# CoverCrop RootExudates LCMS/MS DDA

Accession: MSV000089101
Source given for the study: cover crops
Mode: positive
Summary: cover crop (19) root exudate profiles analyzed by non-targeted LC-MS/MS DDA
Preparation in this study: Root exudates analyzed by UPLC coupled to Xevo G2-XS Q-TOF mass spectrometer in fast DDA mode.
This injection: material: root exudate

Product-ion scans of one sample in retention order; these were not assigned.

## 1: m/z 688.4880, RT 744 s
- intense (over 30%): 227.1295,397.2224,415.2376,483.3718,653.4645
- moderate (10 to 30%): 398.2281,484.3759,654.4622,654.4845
- faint (up to 10%): 171.1082,228.1307,228.1420,245.1438,416.2341

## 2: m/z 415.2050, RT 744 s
- intense (over 30%): 97.1031,125.0969,171.1043,315.2321
- moderate (10 to 30%): 107.0912,140.0778,163.0846,167.0354,215.1134,227.1346,265.1105,316.2320,415.2053
- faint (up to 10%): 126.0958

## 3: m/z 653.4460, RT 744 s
- intense (over 30%): 97.1014,171.1029,227.1349,397.2239
- moderate (10 to 30%): 125.1016,227.1260,239.2330,240.2473,241.1514,465.3701,469.3558,483.3527,483.3687,483.3859

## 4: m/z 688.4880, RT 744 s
- intense (over 30%): 227.1287,397.2223,415.2339,483.3690,653.4631,654.4706
- moderate (10 to 30%): 171.1021,398.2254,416.2383,484.3795,654.4507
- faint (up to 10%): 228.1341,245.1422,688.4946

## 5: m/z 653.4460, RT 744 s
- intense (over 30%): 171.1036,227.1304
- moderate (10 to 30%): 125.0994,153.0886,171.1186,185.1174,239.2388,245.1446,397.2137,397.2307,465.3505,465.3724,483.3754
- faint (up to 10%): 245.1342

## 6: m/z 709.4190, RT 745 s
- intense (over 30%): 193.1245,229.2016,241.1774,344.0406,370.7539,423.2102,455.1843,507.2923,606.3964,633.0958,684.4877,685.4793,692.5177,697.0726

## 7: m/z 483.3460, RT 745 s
- intense (over 30%): 97.1013,125.0969,171.1028,227.1271,415.2840
- moderate (10 to 30%): 95.0828,97.1079,126.1022,135.0864,227.1385,343.1555,391.2195,442.2968,443.2842

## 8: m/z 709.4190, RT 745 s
- intense (over 30%): 213.1252,271.0859,319.0820,319.1705,323.8877,454.2876,482.3230,544.4898,550.4563,565.4094,587.4205,604.2509,635.4327,691.4453

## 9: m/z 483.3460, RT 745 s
- intense (over 30%): 171.1021,442.3115,443.2885,443.3112,443.3507
- moderate (10 to 30%): 69.0721,85.1017,107.0832,109.0997,125.1063,189.0191,228.1351,329.1750,403.1845

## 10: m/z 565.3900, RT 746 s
- intense (over 30%): 218.0980,325.7733,333.1397,381.1692,442.8040,529.4053,565.3870
- moderate (10 to 30%): 232.0716,288.1548,301.2747,405.2370,441.8070,511.5597,523.4181

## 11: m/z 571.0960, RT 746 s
- intense (over 30%): 541.1027
- moderate (10 to 30%): 531.4363,542.1002,548.3606
- faint (up to 10%): 101.0592,101.0666,175.9519,372.2443,470.1078,511.3236,513.3972,526.1810,542.1158,571.0948

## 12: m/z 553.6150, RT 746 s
- intense (over 30%): 107.0860,355.0746,487.2429,493.3458,496.3915,507.2770
- moderate (10 to 30%): 95.0879,102.0652,196.8764,200.1828,327.2077,439.3941,507.2534,513.3421

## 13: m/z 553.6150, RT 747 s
- intense (over 30%): 211.0916,211.1037,211.1370,235.2358,249.0667,254.1653,259.1190,327.2043,327.2921,368.3843,440.1062,513.3517,517.4088,517.4520

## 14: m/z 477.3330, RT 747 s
- intense (over 30%): 129.0712,156.0544,267.9484,320.2394,329.3344,367.1381,408.3335,415.3763,431.2313,437.3026
- moderate (10 to 30%): 183.0821,261.0653,273.1444,335.0560

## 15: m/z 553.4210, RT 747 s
- intense (over 30%): 553.4157
- moderate (10 to 30%): 211.0903,342.3188,471.2953,507.2689,513.3096
- faint (up to 10%): 127.0792,133.0867,211.1004,220.0313,223.1620,276.8183,281.1914,536.3896

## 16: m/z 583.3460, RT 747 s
- intense (over 30%): 95.0900,217.1878,371.2307
- moderate (10 to 30%): 133.0860,201.1802,207.0324,208.0380,367.2385,373.1375,403.2452,515.2847,548.3936,562.0319,565.4124

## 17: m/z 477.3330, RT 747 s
- intense (over 30%): 130.9584,165.0592,259.2214,313.1781,318.1698,351.2527,392.2633,396.2951,404.3377,405.2915,431.3075,437.2954,437.3218,460.4121

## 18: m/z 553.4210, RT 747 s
- intense (over 30%): 159.0088,191.1175,213.0807,230.1546,279.2357,285.2849,287.2938,310.2751,365.3013,376.3286,464.9224,473.4185,507.2832,521.2255

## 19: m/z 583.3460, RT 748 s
- intense (over 30%): 583.3475
- moderate (10 to 30%): 133.0854,133.0948,149.0147,151.0672,207.0648,247.1191,372.2697,400.9951,420.4445,437.2747,502.9044,549.3954,565.4689

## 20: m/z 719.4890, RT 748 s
- intense (over 30%): 719.4808
- moderate (10 to 30%): 219.0694,308.2038,360.2843,422.0049,453.1353,532.4420,679.4396
- faint (up to 10%): 206.1331,451.3321,631.4761,689.2771,690.4496,691.9432

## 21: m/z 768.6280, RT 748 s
- intense (over 30%): 768.6334
- faint (up to 10%): 152.1089,402.2285,449.1942,456.3396,483.3841,575.0345,603.3652,661.1771,677.5004,706.5568,723.4689,735.4816,736.5212

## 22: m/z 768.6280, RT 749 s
- intense (over 30%): 768.6345
- faint (up to 10%): 117.0892,133.0902,193.1236,252.1868,269.2144,386.2255,387.3233,574.3703,602.9956,634.5008,717.4523,725.3998,734.4674

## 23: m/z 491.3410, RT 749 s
- intense (over 30%): 451.2781,451.2925,491.3414
- moderate (10 to 30%): 95.0577,111.0431,274.2551,319.3152,341.0262,395.2116,419.3061,455.3165
- faint (up to 10%): 221.9226,391.2090,417.1874

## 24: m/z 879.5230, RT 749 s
- intense (over 30%): 879.5259
- moderate (10 to 30%): 503.3036,634.3560,771.5451,781.4621,833.4998
- faint (up to 10%): 149.1275,427.1925,437.2108,514.0661,612.4363,788.3819,792.8994,818.2763

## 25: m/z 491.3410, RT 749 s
- intense (over 30%): 451.2827
- moderate (10 to 30%): 233.1682
- faint (up to 10%): 123.9413,258.8138,273.2250,297.2060,313.8726,333.1885,393.2234,395.2259,445.2538,448.2840,451.3195,482.0037

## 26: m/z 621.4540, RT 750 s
- intense (over 30%): 211.0941,232.1038,239.1839,261.0046,305.2572,339.1323,367.2195,373.2681,387.1671,448.3745,574.3856,578.3357,586.4073,604.3830

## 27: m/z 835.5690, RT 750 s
- intense (over 30%): 835.5781
- faint (up to 10%): 189.1138,356.0714,430.0935,498.4036,528.8665,541.3685,549.3885,573.3808,633.3818,649.9734,761.5128,789.5214,817.5515

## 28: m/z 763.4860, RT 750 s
- intense (over 30%): 100.1138,194.9716,228.0101,265.2564,316.1614,325.1712,443.3665,449.3723,561.3883,574.3947,621.1799,679.5154,716.5122,723.5844

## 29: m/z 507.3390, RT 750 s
- intense (over 30%): 125.1408,181.0882,234.9715,245.1110,259.0145,261.1243,344.2289,357.0943,377.2347,467.3325
- moderate (10 to 30%): 147.0924,149.0318,451.1593,466.3400

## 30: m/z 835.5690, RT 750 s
- intense (over 30%): 835.5752
- faint (up to 10%): 123.1193,163.0727,278.1440,369.7466,370.1190,537.8054,552.5569,605.3666,662.4492,663.3327,758.4578,800.4775,829.0804
